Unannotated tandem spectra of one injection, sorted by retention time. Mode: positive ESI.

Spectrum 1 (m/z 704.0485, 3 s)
> (645.0141) 16
> (644.9662) 6
> (644.0099) 100
> (643.9424) 15
> (602.0252) 8
> (209.0419) 5

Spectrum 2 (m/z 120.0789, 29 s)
> (120.0796) 15
> (118.0617) 8
> (117.0632) 7
> (104.0446) 12
> (103.0526) 100
> (102.9982) 5
> (102.0462) 10
> (93.0699) 8
> (92.0512) 6
> (91.0530) 43
> (77.0393) 11

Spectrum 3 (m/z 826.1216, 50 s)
> (623.0309) 15
> (622.0283) 100
> (205.0945) 12
> (189.0707) 6
> (188.0690) 48
> (146.0580) 4

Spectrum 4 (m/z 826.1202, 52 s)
> (623.0321) 14
> (622.0289) 100
> (205.0967) 10
> (189.0718) 5
> (188.0694) 43

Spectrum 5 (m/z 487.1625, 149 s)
> (317.0302) 4
> (302.0733) 24
> (301.0715) 100
> (226.0299) 6
> (211.0914) 4
> (210.0784) 4
> (209.0765) 48
> (208.0922) 3

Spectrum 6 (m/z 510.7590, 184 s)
> (445.2538) 20
> (371.2070) 9
> (314.1867) 6
> (264.0996) 6
> (263.1043) 21
> (243.1460) 8
> (236.1122) 13
> (235.1081) 100
> (233.1663) 6
> (218.0850) 6
> (217.1077) 6
> (201.0919) 11
> (176.0909) 6
> (175.1196) 8
> (175.0887) 12
> (172.0752) 10
> (158.0949) 7
> (120.0765) 20

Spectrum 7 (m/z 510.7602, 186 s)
> (446.2568) 7
> (445.2534) 12
> (271.1433) 7
> (263.1005) 31
> (255.1089) 8
> (243.1455) 7
> (236.1099) 16
> (235.1076) 100
> (190.0846) 9
> (175.1170) 10
> (175.0834) 10
> (172.0745) 7
> (158.0937) 6
> (157.1347) 10
> (130.0635) 10
> (129.0995) 6
> (120.0812) 17
> (86.0958) 6

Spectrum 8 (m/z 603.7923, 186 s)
> (575.2920) 23
> (574.2944) 62
> (445.2505) 78
> (431.1548) 20
> (421.1670) 20
> (403.1614) 35
> (370.1629) 22
> (320.1203) 17
> (302.0987) 63
> (284.0880) 78
> (263.1017) 17
> (256.0942) 22
> (243.1446) 17
> (235.1065) 32
> (233.1649) 24
> (175.1172) 43
> (169.0595) 45
> (120.0793) 100

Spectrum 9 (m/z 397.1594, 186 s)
> (397.1579) 100
> (362.1833) 4
> (361.1808) 15
> (294.0804) 3
> (209.0151) 3
> (162.0057) 3
> (110.0693) 3

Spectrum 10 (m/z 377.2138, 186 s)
> (377.2145) 100
> (317.1872) 4
> (293.0882) 13
> (276.0850) 13
> (275.0812) 46
> (275.0402) 4
> (257.0713) 18
> (245.0588) 4
> (207.0134) 9
> (189.0065) 8
> (179.0574) 4
> (170.9940) 4
> (161.0365) 3
> (143.0359) 6
> (130.0867) 3
> (103.0368) 3

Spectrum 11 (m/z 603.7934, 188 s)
> (575.3088) 15
> (574.2979) 37
> (446.2562) 16
> (445.2502) 51
> (431.1459) 15
> (421.1678) 16
> (403.1541) 19
> (320.1229) 17
> (302.0953) 49
> (284.0868) 53
> (271.1375) 16
> (261.1563) 15
> (256.0960) 18
> (235.1062) 16
> (175.1159) 39
> (169.0594) 20
> (141.0682) 16
> (120.0793) 100

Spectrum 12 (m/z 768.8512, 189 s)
> (759.4158) 27
> (758.4255) 42
> (646.3243) 45
> (645.3276) 95
> (574.2927) 44
> (446.1563) 24
> (445.2498) 75
> (388.2254) 28
> (313.1125) 27
> (288.0854) 21
> (284.0822) 20
> (274.0988) 46
> (256.0938) 29
> (187.0711) 100
> (175.1165) 24
> (159.0724) 37
> (141.0648) 28
> (102.0529) 18

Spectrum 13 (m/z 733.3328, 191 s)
> (646.3328) 33
> (645.3303) 100
> (575.2966) 13
> (574.2930) 44
> (561.1779) 13
> (446.2527) 12
> (445.2504) 55
> (389.1293) 17
> (359.1177) 14
> (260.0865) 17
> (244.0911) 12
> (242.0760) 46
> (203.0645) 16
> (187.0698) 35
> (185.0540) 34
> (175.1177) 15
> (175.0700) 19
> (120.0790) 12

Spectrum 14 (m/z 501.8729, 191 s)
> (497.1325) 24
> (446.2523) 26
> (445.2502) 100
> (435.0902) 22
> (388.2285) 27
> (354.1814) 19
> (300.0651) 41
> (264.0724) 79
> (243.1453) 36
> (185.0544) 23
> (175.1166) 62
> (175.0691) 36
> (158.0911) 36
> (130.0476) 38
> (129.1004) 20
> (120.0790) 91
> (116.0695) 22
> (102.0535) 22

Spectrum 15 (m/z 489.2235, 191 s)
> (446.2571) 22
> (445.2484) 93
> (388.2284) 21
> (284.0887) 21
> (244.0919) 28
> (243.1435) 29
> (242.0753) 39
> (187.0709) 49
> (185.0561) 67
> (175.1178) 58
> (175.0707) 55
> (169.0628) 21
> (159.0758) 39
> (158.0915) 40
> (130.0487) 19
> (129.1012) 21
> (120.0797) 100
> (102.0526) 29

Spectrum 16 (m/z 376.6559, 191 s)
> (331.2065) 43
> (325.0807) 22
> (308.0535) 19
> (286.0678) 26
> (274.1884) 45
> (268.0575) 33
> (264.0711) 23
> (260.0575) 16
> (255.0688) 14
> (242.0432) 20
> (224.0333) 15
> (175.1172) 100
> (169.0620) 15
> (158.0929) 37
> (129.0999) 33
> (120.0793) 78
> (116.0669) 17
> (102.0542) 17

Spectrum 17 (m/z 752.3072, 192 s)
> (752.3067) 100
> (744.2993) 17
> (743.8036) 26
> (743.3022) 35
> (737.3010) 16
> (734.7984) 12
> (695.2969) 14
> (694.7916) 20
> (685.7792) 11
> (574.2903) 9
> (556.2850) 23
> (501.1294) 16
> (472.7256) 15
> (472.2199) 24
> (471.1198) 10
> (453.1045) 11
> (445.2525) 30
> (175.1168) 49

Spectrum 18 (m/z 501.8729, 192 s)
> (479.1205) 28
> (471.1123) 23
> (446.2542) 23
> (445.2526) 98
> (435.0925) 26
> (388.2279) 23
> (331.2113) 24
> (300.0680) 36
> (264.0723) 52
> (243.1443) 40
> (242.0442) 22
> (185.0507) 21
> (175.1171) 92
> (175.0725) 24
> (172.0698) 23
> (158.0914) 62
> (130.0484) 25
> (120.0788) 100

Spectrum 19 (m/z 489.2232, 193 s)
> (445.2510) 97
> (284.0846) 28
> (257.1581) 24
> (243.1467) 21
> (242.0766) 30
> (203.0679) 21
> (201.0830) 25
> (187.0714) 56
> (185.0534) 56
> (175.1171) 77
> (175.0728) 40
> (169.0596) 21
> (159.0743) 33
> (158.0915) 36
> (130.0475) 24
> (129.1008) 26
> (120.0790) 100
> (102.0537) 29

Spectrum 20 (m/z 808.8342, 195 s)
> (808.8246) 18
> (758.4063) 41
> (646.3243) 25
> (645.3271) 100
> (574.2894) 36
> (543.1623) 16
> (446.2487) 14
> (445.2482) 75
> (442.1483) 28
> (428.1334) 23
> (396.1421) 14
> (371.1221) 18
> (354.0657) 22
> (313.1095) 32
> (256.0922) 52
> (242.0753) 23
> (187.0680) 19
> (175.1142) 28

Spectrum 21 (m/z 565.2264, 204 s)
> (439.1065) 8
> (369.1130) 7
> (344.1174) 6
> (327.0841) 6
> (310.0678) 9
> (309.0795) 8
> (244.0862) 10
> (241.0802) 6
> (235.1059) 15
> (230.0764) 25
> (217.0940) 7
> (213.0493) 8
> (207.1080) 8
> (202.0812) 11
> (178.0877) 12
> (177.0867) 50
> (120.0793) 100
> (88.0388) 8

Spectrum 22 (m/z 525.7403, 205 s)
> (449.1646) 19
> (403.1574) 19
> (370.1605) 24
> (302.1001) 44
> (289.1498) 18
> (284.0870) 44
> (271.1354) 22
> (235.1070) 36
> (232.1314) 21
> (201.0877) 22
> (187.0686) 23
> (175.1061) 42
> (169.0620) 40
> (141.0638) 21
> (129.0982) 24
> (120.0787) 100
> (118.0833) 30
> (115.0488) 21

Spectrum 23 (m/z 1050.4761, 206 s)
> (1050.4779) 100
> (763.3167) 16
> (762.3287) 35
> (744.3287) 17
> (634.3006) 17
> (633.2850) 43
> (615.2765) 31
> (602.3065) 22
> (562.2407) 36
> (544.2374) 31
> (534.2579) 25
> (516.2384) 17
> (490.2345) 28
> (489.2278) 63
> (431.1508) 30
> (418.1912) 37
> (403.1532) 18
> (302.0911) 25

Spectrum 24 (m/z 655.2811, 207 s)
> (446.1500) 16
> (359.1192) 19
> (320.1235) 18
> (289.1490) 32
> (271.1374) 21
> (244.0907) 22
> (242.0762) 35
> (232.1283) 30
> (203.0650) 19
> (201.0861) 22
> (187.0695) 46
> (185.0538) 40
> (175.1063) 100
> (175.0702) 29
> (172.0708) 23
> (129.1005) 37
> (120.0790) 37
> (118.0843) 45

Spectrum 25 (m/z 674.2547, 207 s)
> (674.2563) 100
> (625.2178) 22
> (624.7183) 31
> (617.2457) 12
> (616.7388) 36
> (573.2299) 15
> (567.2081) 12
> (527.1677) 16
> (480.1939) 16
> (430.6622) 14
> (394.1676) 12
> (242.0760) 22
> (203.0634) 13
> (187.0685) 15
> (185.0539) 42
> (175.1038) 21
> (175.0706) 46
> (130.0476) 18

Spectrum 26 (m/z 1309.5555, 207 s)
> (1309.5543) 100
> (1135.4536) 9
> (1078.4382) 9
> (1022.4144) 15
> (1021.4113) 30
> (893.3687) 17
> (892.3675) 36
> (874.3553) 12
> (822.3313) 16
> (821.3304) 37
> (803.3184) 12
> (749.3822) 8
> (708.2460) 23
> (690.2319) 10
> (603.3148) 9
> (602.3120) 26
> (543.1675) 10
> (489.2287) 27

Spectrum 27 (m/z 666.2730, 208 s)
> (624.2911) 30
> (511.2129) 34
> (481.1703) 22
> (440.1715) 39
> (341.1088) 27
> (311.1298) 42
> (274.1084) 26
> (242.0753) 77
> (203.0661) 33
> (187.0695) 44
> (185.0558) 100
> (175.1077) 67
> (175.0700) 77
> (141.0652) 22
> (130.0477) 41
> (129.0990) 39
> (118.0847) 41
> (102.0546) 22

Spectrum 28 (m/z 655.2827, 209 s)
> (489.2317) 21
> (418.1924) 23
> (302.1003) 21
> (289.1484) 29
> (277.1011) 99
> (271.1393) 25
> (255.1103) 23
> (242.0765) 36
> (203.0639) 34
> (201.0870) 52
> (187.0701) 58
> (185.0549) 51
> (175.1073) 100
> (175.0702) 21
> (169.0575) 20
> (129.0988) 33
> (120.0784) 30
> (118.0853) 49

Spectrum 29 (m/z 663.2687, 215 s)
> (611.2413) 3
> (497.1961) 7
> (480.1691) 4
> (382.1682) 6
> (354.1736) 4
> (337.1498) 5
> (268.1308) 6
> (253.1161) 20
> (244.0887) 3
> (241.0808) 4
> (240.1328) 11
> (235.1028) 4
> (230.0769) 8
> (177.1022) 5
> (121.0824) 9
> (120.0791) 100
> (106.0463) 4

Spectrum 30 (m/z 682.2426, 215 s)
> (682.2357) 26
> (674.2433) 6
> (673.7416) 7
> (638.7279) 11
> (622.0267) 13
> (615.7039) 6
> (587.1719) 7
> (570.1342) 8
> (552.1680) 7
> (542.6946) 6
> (437.1510) 8
> (434.1396) 9
> (295.1060) 13
> (253.1169) 11
> (214.1186) 9
> (166.0869) 6
> (121.0849) 12
> (120.0794) 100

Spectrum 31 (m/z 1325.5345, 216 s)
> (1074.4298) 16
> (1073.4658) 19
> (1073.4124) 34
> (927.3621) 21
> (926.3488) 40
> (909.3252) 16
> (869.3309) 34
> (853.3135) 17
> (852.3096) 21
> (741.2970) 30
> (740.2894) 100
> (723.2596) 15
> (611.2439) 44
> (586.2561) 16
> (566.2183) 14
> (497.1985) 22
> (382.1736) 22
> (244.0961) 14

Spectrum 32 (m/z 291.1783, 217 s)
> (169.0831) 5
> (151.0773) 18
> (141.0909) 7
> (124.0834) 6
> (123.0788) 100
> (106.0735) 4
> (105.0684) 18
> (95.0840) 42
> (81.0675) 4

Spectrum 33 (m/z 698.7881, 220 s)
> (611.2480) 10
> (594.2209) 7
> (498.2027) 7
> (497.2020) 23
> (382.1761) 16
> (337.1526) 14
> (324.1565) 12
> (306.1472) 7
> (268.1306) 14
> (244.0942) 8
> (240.1355) 18
> (235.1086) 20
> (230.0781) 10
> (207.1143) 18
> (177.0878) 73
> (159.0766) 8
> (121.0840) 8
> (120.0799) 100

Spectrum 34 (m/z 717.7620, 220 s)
> (717.7635) 100
> (709.2551) 10
> (682.7440) 14
> (682.2464) 20
> (673.7332) 10
> (673.2310) 10
> (649.1948) 12
> (615.7231) 9
> (542.1948) 11
> (483.1541) 10
> (470.1661) 11
> (469.6631) 22
> (434.1416) 12
> (337.1473) 10
> (240.1343) 11
> (177.0870) 25
> (121.0820) 10
> (120.0780) 71

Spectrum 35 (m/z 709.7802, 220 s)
> (550.2290) 12
> (519.1808) 5
> (498.1999) 6
> (497.1949) 10
> (382.1738) 7
> (346.1366) 6
> (337.1451) 5
> (324.1536) 6
> (268.1308) 7
> (240.1322) 17
> (235.1081) 19
> (230.0781) 6
> (207.1131) 16
> (178.0900) 8
> (177.0852) 65
> (159.0734) 6
> (121.0814) 9
> (120.0791) 100

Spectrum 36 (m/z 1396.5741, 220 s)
> (1221.4911) 19
> (1220.4954) 25
> (1074.4236) 37
> (1073.4249) 57
> (1045.4247) 15
> (927.3539) 31
> (926.3583) 55
> (909.3328) 24
> (870.3356) 28
> (869.3332) 57
> (852.3100) 30
> (741.2874) 47
> (740.2897) 100
> (723.2673) 16
> (657.2916) 33
> (612.2388) 15
> (611.2449) 38
> (497.2005) 28

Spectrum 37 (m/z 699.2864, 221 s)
> (611.2443) 7
> (498.2001) 6
> (497.2015) 15
> (382.1750) 13
> (354.1782) 6
> (337.1524) 11
> (324.1564) 9
> (306.1449) 8
> (268.1283) 9
> (244.0943) 10
> (240.1347) 17
> (235.1092) 24
> (230.0775) 10
> (207.1123) 15
> (177.0873) 83
> (159.0773) 7
> (121.0836) 11
> (120.0806) 100

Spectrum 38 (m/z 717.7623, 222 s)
> (717.7630) 63
> (709.2418) 9
> (682.7418) 11
> (682.2458) 13
> (584.6872) 12
> (527.1737) 19
> (474.1428) 9
> (470.1562) 10
> (469.6674) 28
> (434.1490) 11
> (337.1442) 11
> (268.1248) 12
> (240.1338) 11
> (235.1066) 21
> (230.0713) 9
> (177.0859) 40
> (121.0817) 13
> (120.0783) 100

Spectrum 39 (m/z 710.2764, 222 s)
> (686.2443) 4
> (594.2079) 4
> (550.2319) 7
> (519.1899) 7
> (497.2046) 6
> (479.1932) 5
> (337.1532) 8
> (324.1631) 14
> (267.1500) 8
> (240.1392) 12
> (238.0838) 5
> (235.1059) 15
> (230.0763) 4
> (207.1155) 10
> (177.0863) 39
> (131.0803) 4
> (121.0826) 6
> (120.0800) 100

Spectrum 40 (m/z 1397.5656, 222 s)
> (1221.4786) 36
> (1075.4053) 45
> (1074.4158) 61
> (1073.4246) 38
> (928.3372) 33
> (927.3391) 62
> (926.3555) 48
> (909.3386) 41
> (870.3180) 63
> (869.3377) 52
> (742.2687) 48
> (741.2713) 98
> (740.2812) 100
> (723.2690) 27
> (657.2861) 49
> (612.2375) 44
> (611.2431) 54
> (430.1533) 28

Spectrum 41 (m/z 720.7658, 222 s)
> (720.7641) 23
> (719.2473) 14
> (718.7524) 55
> (718.2548) 28
> (717.7514) 34
> (710.2352) 10
> (682.7346) 14
> (659.2344) 9
> (650.1840) 12
> (527.1884) 9
> (482.6642) 11
> (406.1251) 10
> (240.1304) 19
> (235.1051) 19
> (207.1061) 10
> (177.0883) 43
> (121.0822) 10
> (120.0797) 100

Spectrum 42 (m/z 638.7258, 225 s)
> (638.7205) 43
> (633.1777) 7
> (565.6876) 7
> (565.1913) 23
> (552.1718) 9
> (542.1888) 7
> (491.6543) 12
> (483.1489) 8
> (454.1396) 9
> (440.1442) 10
> (437.1461) 12
> (337.1480) 7
> (240.1323) 11
> (177.1014) 7
> (169.0558) 9
> (166.0849) 17
> (121.0821) 10
> (120.0789) 100

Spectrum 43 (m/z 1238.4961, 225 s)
> (1074.4122) 13
> (1073.4214) 25
> (927.3511) 16
> (926.3485) 35
> (909.3249) 20
> (870.3285) 17
> (869.3218) 32
> (852.3012) 25
> (741.2831) 43
> (740.2851) 100
> (723.2620) 19
> (612.2379) 15
> (611.2429) 36
> (594.2117) 16
> (497.1995) 43
> (382.1696) 28
> (373.1353) 15
> (244.0916) 19

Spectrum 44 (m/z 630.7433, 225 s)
> (571.2028) 11
> (521.1883) 8
> (467.1391) 7
> (313.1562) 18
> (309.8513) 6
> (240.1314) 8
> (230.0826) 7
> (214.1170) 7
> (212.0597) 7
> (205.0976) 7
> (187.0739) 7
> (177.1008) 11
> (166.0873) 30
> (155.0774) 7
> (149.0597) 10
> (121.0778) 9
> (120.0786) 100
> (103.0559) 16

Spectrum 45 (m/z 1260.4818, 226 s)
> (1260.4823) 100
> (1113.3964) 5
> (1074.4551) 4
> (1073.4204) 6
> (928.3523) 4
> (927.3550) 4
> (926.3350) 8
> (891.3238) 5
> (870.3268) 6
> (869.3674) 4
> (852.2983) 4
> (764.2853) 9
> (741.2888) 11
> (740.2881) 10
> (722.2835) 4
> (611.2484) 10

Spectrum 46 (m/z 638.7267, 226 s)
> (633.1792) 10
> (602.0154) 6
> (565.6831) 16
> (565.1887) 14
> (552.1750) 9
> (542.6765) 7
> (491.6574) 11
> (463.1618) 6
> (437.1466) 10
> (365.0337) 6
> (341.1173) 9
> (317.0897) 7
> (240.1335) 14
> (169.0485) 7
> (166.0853) 16
> (121.0775) 8
> (120.0794) 100
> (103.0564) 12

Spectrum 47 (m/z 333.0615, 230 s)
> (333.0599) 13
> (283.1068) 22
> (255.1103) 25
> (242.0964) 16
> (241.0945) 100
> (240.0855) 26
> (229.0926) 13
> (227.1160) 20
> (227.0778) 13
> (226.0701) 37
> (225.0655) 7
> (214.1070) 7
> (213.0993) 32
> (212.0709) 6
> (198.0852) 6
> (197.0678) 8
> (184.0949) 6
> (144.0800) 7

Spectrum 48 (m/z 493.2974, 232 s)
> (493.2958) 100
> (491.2826) 15
> (491.1526) 10
> (490.1636) 4
> (303.1091) 15
> (269.1174) 4
> (251.0226) 5
> (247.1510) 10
> (235.0456) 7
> (230.1472) 8
> (229.1429) 76
> (211.1289) 10
> (161.0792) 19
> (143.0683) 40
> (125.0591) 15

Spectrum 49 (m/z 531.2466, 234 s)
> (531.2476) 6
> (321.1216) 5
> (304.1150) 14
> (303.1105) 100
> (286.1036) 4
> (285.1003) 22
> (263.0794) 22
> (245.0682) 22
> (227.0588) 7

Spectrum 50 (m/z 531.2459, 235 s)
> (531.2445) 6
> (321.1196) 4
> (304.1126) 14
> (303.1094) 100
> (286.1016) 3
> (285.0991) 24
> (263.0784) 28
> (245.0677) 25
> (227.0574) 9

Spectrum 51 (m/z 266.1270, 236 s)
> (263.0811) 20
> (246.0711) 10
> (245.0676) 100
> (229.1399) 23
> (227.0580) 67
> (209.0465) 28
> (207.0506) 10
> (189.1102) 6
> (189.0410) 41
> (183.0303) 8
> (171.0335) 14
> (153.0166) 8
> (139.0077) 5
> (126.0998) 6
> (125.0964) 14
> (120.9742) 5
> (107.0836) 9
> (97.1002) 12

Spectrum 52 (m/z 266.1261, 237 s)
> (263.0772) 40
> (246.0715) 9
> (245.0691) 100
> (229.1421) 13
> (228.0628) 6
> (227.0581) 92
> (215.0526) 6
> (210.0497) 9
> (209.0469) 35
> (201.0423) 17
> (191.0361) 6
> (189.0418) 55
> (171.0296) 21
> (165.0221) 6
> (153.0210) 12
> (125.0942) 34
> (107.0847) 7
> (97.1001) 9

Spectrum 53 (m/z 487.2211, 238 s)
> (361.9867) 4
> (304.1119) 11
> (303.1106) 80
> (303.0555) 7
> (286.0997) 5
> (285.0989) 18
> (281.0911) 4
> (270.1407) 5
> (264.0810) 8
> (263.0788) 100
> (261.0353) 6
> (246.0740) 8
> (245.0669) 62
> (245.0242) 5
> (228.0635) 5
> (227.0588) 24
> (224.1337) 4

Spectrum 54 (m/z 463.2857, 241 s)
> (463.2895) 100
> (461.2696) 4
> (289.1613) 6
> (288.1582) 47
> (270.1881) 3
> (223.0835) 3
> (204.0701) 3
> (203.0696) 57
> (143.0515) 3
> (137.0585) 20

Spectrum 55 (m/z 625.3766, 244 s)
> (625.3806) 6
> (623.0328) 32
> (622.0294) 100
> (558.0159) 6
> (541.0100) 5
> (540.0060) 14
> (477.9914) 7
> (475.9926) 4
> (393.9710) 4

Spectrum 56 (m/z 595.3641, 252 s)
> (595.3666) 100
> (593.3394) 7
> (521.1830) 2
> (472.2687) 5
> (471.2731) 4
> (470.2675) 12
> (469.2542) 4
> (468.2466) 3
> (386.8997) 2
> (345.1772) 14
> (344.1708) 23
> (343.1697) 14
> (276.1939) 3
> (166.0785) 3

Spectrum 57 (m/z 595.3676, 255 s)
> (595.3650) 100
> (593.3412) 9
> (398.8594) 6
> (347.2036) 5
> (344.1780) 11
> (343.1629) 8
> (337.1505) 5
> (327.1652) 5
> (317.1233) 12
> (283.1458) 8
> (247.0178) 5

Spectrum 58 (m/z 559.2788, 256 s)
> (559.2828) 6
> (415.1495) 5
> (335.1290) 6
> (319.1273) 8
> (318.1300) 26
> (317.1284) 100
> (314.0812) 6
> (299.1164) 18
> (283.1509) 12
> (280.1314) 6
> (249.0610) 14
> (231.0515) 18
> (213.0473) 11

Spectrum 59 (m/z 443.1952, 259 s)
> (278.0984) 9
> (277.0947) 100
> (260.0894) 8
> (259.0838) 57
> (245.0689) 26
> (241.0730) 21
> (227.0586) 11
> (189.0421) 3

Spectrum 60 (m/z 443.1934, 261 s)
> (441.3175) 5
> (440.3222) 9
> (340.2217) 5
> (299.0173) 8
> (283.1796) 5
> (278.1021) 9
> (277.0926) 100
> (259.0839) 53
> (246.0708) 5
> (245.0663) 31
> (243.0518) 5
> (241.0732) 38
> (227.0626) 11
> (225.0488) 5
> (196.0205) 5
> (134.0608) 5
> (98.9874) 5

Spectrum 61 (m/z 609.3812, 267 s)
> (609.3803) 100
> (607.3436) 4
> (358.1954) 4
> (357.1827) 4
> (303.1659) 5
> (180.1014) 27
> (84.0836) 3

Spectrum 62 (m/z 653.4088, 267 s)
> (653.4072) 100
> (439.9296) 4
> (283.1660) 3

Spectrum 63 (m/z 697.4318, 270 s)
> (697.4349) 100
> (405.6120) 3

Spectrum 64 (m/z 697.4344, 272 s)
> (697.4356) 100
> (695.4227) 7

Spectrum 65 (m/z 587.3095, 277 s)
> (587.3094) 8
> (332.1451) 15
> (331.1414) 100
> (314.1339) 4
> (313.1306) 24
> (263.0791) 7
> (245.0681) 6

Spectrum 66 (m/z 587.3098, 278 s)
> (587.3099) 7
> (332.1449) 15
> (331.1416) 100
> (313.1307) 19
> (263.0788) 8
> (245.0679) 5

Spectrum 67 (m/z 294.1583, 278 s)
> (263.0798) 39
> (257.1757) 9
> (246.0721) 9
> (245.0683) 100
> (228.0621) 3
> (227.0575) 43
> (210.0513) 4
> (209.0473) 20
> (191.0361) 5
> (189.1108) 11
> (189.0425) 12
> (171.1041) 4
> (171.0334) 6
> (153.0212) 5
> (125.0942) 27
> (107.0828) 9
> (97.1013) 11

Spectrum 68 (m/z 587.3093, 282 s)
> (587.3093) 5
> (558.0233) 4
> (495.2088) 5
> (464.2248) 4
> (463.1988) 5
> (360.1994) 4
> (354.1582) 5
> (333.1578) 6
> (332.1449) 22
> (332.1156) 5
> (331.1392) 100
> (331.0857) 4
> (314.1302) 7
> (313.1320) 29
> (299.1359) 7
> (291.1088) 13
> (273.0997) 4
> (263.0846) 13

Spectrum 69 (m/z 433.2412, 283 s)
> (331.1378) 28
> (291.1064) 10
> (243.1554) 14
> (230.1453) 12
> (229.1406) 100
> (227.1247) 42
> (211.1320) 11
> (189.1076) 12
> (187.0959) 9
> (153.0880) 12
> (151.0759) 9
> (144.0428) 8
> (141.0938) 7
> (135.0763) 9
> (125.0941) 37
> (123.0785) 49
> (105.0693) 7
> (95.0859) 14

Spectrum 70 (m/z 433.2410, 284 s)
> (397.2225) 8
> (331.1462) 10
> (291.1122) 14
> (287.0493) 7
> (243.1573) 14
> (230.1457) 11
> (229.1435) 100
> (227.1284) 38
> (211.1286) 14
> (193.1252) 8
> (189.1136) 17
> (187.0952) 13
> (160.0422) 25
> (153.0826) 8
> (151.0762) 9
> (144.0444) 24
> (125.0945) 25
> (123.0787) 47

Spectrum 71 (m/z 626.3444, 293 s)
> (624.0338) 32
> (623.0311) 100
> (622.0300) 5
> (560.0103) 4
> (559.0238) 4
> (541.9991) 3
> (541.0118) 11
> (539.9965) 5
> (478.9967) 6
> (477.9909) 5
> (476.9905) 5
> (414.2960) 7
> (413.9732) 3

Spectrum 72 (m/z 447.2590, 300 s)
> (411.2333) 19
> (345.1498) 15
> (258.1756) 13
> (257.1729) 100
> (241.1420) 23
> (239.1636) 40
> (221.1516) 22
> (189.1112) 22
> (173.0799) 36
> (171.1003) 32
> (155.0682) 32
> (153.0894) 18
> (137.0581) 52
> (127.0732) 13
> (125.0951) 36
> (111.0427) 13
> (109.0648) 12
> (107.0868) 11

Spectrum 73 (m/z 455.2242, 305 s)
> (455.2234) 100
> (341.1942) 4
> (323.1792) 4
> (311.0912) 3
> (309.1638) 10
> (287.1849) 9
> (269.1345) 10
> (269.0801) 4
> (229.1430) 8
> (227.0863) 7
> (211.1314) 3
> (211.0943) 3
> (209.0728) 3
> (187.0894) 5
> (169.0427) 9
> (147.1172) 3
> (146.0908) 3
> (125.0902) 6

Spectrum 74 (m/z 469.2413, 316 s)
> (469.2411) 100
> (309.1635) 4
> (297.1616) 2
> (295.1603) 2
> (281.1316) 5
> (269.1250) 4
> (259.1537) 3
> (256.1259) 2
> (255.1251) 3
> (242.1073) 6
> (241.1083) 13
> (230.1511) 2
> (229.1457) 4
> (215.1290) 3
> (201.1075) 2
> (195.1000) 2
> (125.1007) 2
> (125.0611) 2

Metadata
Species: Homo sapiens
Mass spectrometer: maXis
Material: plasma
Title: S aureus infection biomarkers
MassIVE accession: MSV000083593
